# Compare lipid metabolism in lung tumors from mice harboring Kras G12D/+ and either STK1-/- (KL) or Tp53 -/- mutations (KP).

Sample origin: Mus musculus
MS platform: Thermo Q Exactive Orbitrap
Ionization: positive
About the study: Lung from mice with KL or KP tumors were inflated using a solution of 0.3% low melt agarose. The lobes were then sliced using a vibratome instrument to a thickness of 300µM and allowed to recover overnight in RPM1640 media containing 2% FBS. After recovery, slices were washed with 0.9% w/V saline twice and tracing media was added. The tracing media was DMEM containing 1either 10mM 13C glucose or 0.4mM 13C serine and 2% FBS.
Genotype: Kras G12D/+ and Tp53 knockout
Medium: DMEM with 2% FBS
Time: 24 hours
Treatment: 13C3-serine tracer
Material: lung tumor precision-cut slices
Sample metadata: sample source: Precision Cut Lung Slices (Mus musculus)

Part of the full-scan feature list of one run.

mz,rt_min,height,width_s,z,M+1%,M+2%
936.802,17.29,1.3e6,31,-,-,-
1024.833,17.29,1.0e6,34,-,-,-
825.737,17.29,6.5e5,21,-,-,-
899.709,17.31,5.1e6,13,1,64,-
914.799,17.31,2.6e6,18,-,-,-
939.812,17.31,1.1e6,28,-,-,-
966.702,17.31,1.0e6,16,-,-,-
986.907,17.31,8.8e5,36,-,-,-
722.665,17.31,1.6e6,9,1,48,-
916.687,17.31,9.0e5,16,1,36,-
948.741,17.31,7.9e5,7,-,-,-
866.781,17.31,7.6e5,10,-,-,-
899.771,17.31,7.5e5,11,-,-,-
982.782,17.31,6.9e5,27,-,-,-
1475.060,17.31,6.3e5,16,-,-,-
1478.008,17.32,7.2e5,13,-,-,-
687.628,17.33,6.6e5,8,-,-,-
901.717,17.34,1.1e6,13,-,-,-
768.671,17.35,8.6e5,9,-,-,-
937.871,17.36,9.0e5,34,-,-,-
769.673,17.36,8.0e5,18,-,-,-
937.806,17.36,7.2e5,25,-,-,-
977.827,17.37,6.6e6,28,1,66,-
998.817,17.37,3.4e6,20,-,-,-
1000.828,17.37,1.2e6,28,-,-,-
1473.053,17.37,1.1e6,18,-,-,-
1025.836,17.37,7.9e5,31,-,-,-
898.769,17.38,1.6e6,8,-,-,-
824.733,17.38,1.2e6,25,-,-,-
935.864,17.39,3.0e6,29,1,51,-
999.821,17.39,2.5e6,22,-,-,-
856.739,17.39,1.9e6,13,-,-,-
603.535,17.39,1.3e6,28,-,-,-
836.676,17.39,1.3e6,12,1,73,32
854.760,17.39,8.3e5,14,-,-,-
806.759,17.40,1.1e6,21,1,71,-
938.814,17.40,6.6e5,21,-,-,-
1001.827,17.41,2.2e6,20,1,68,-
1004.864,17.41,1.6e6,22,-,-,-
956.828,17.42,7.6e5,15,-,-,-
